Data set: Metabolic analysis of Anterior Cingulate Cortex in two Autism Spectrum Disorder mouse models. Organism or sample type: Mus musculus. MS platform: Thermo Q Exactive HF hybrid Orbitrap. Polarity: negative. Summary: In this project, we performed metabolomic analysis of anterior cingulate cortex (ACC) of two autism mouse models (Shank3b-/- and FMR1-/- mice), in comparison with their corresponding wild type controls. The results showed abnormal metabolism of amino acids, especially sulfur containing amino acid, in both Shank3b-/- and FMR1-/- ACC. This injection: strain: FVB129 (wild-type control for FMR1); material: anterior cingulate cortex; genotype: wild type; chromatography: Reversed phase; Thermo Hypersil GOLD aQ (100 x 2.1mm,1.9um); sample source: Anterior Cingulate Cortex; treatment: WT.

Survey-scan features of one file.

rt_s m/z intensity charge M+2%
583 100.9339 1.2e6 - -
583 118.9246 9.4e5 - -
584 171.1032 8.0e5 1 -
585 116.9289 1.1e7 - -
587 116.9288 1.1e7 - -
590 116.9289 1.1e7 - -
601 116.9288 1.1e7 - -
605 228.1610 7.4e5 1 -
607 134.8951 2.3e6 - -
609 129.0925 8.1e5 - -
611 129.0925 9.9e5 - -
618 130.9446 2.1e6 - -
628 130.9446 2.1e6 - -
628 113.9266 7.4e5 - -
630 118.9246 1.0e6 - -
640 243.1606 6.5e5 1 -
645 116.9288 1.1e7 - -
648 130.9446 2.2e6 - -
648 143.1082 1.5e6 1 -
650 242.1767 5.3e6 1 1
655 115.9210 1.9e7 - -
655 134.8951 2.6e6 - -
656 116.9288 1.1e7 - -
660 134.8951 2.6e6 - -
670 116.9289 1.2e7 - -
670 130.9446 2.4e6 - -
674 212.0756 6.4e5 1 -
675 118.9246 1.3e6 - -
676 116.9289 1.2e7 - -
676 130.9446 2.5e6 - -
676 323.2348 7.3e5 1 -
677 383.2560 7.2e5 1 -
680 143.1082 3.9e6 1 -
683 130.9446 2.3e6 - -
684 118.9246 1.3e6 - -
685 130.9446 2.3e6 - -
685 134.8951 3.0e6 - -
687 116.9289 1.2e7 - -
688 130.9446 2.4e6 - -
697 240.1611 7.1e5 1 -
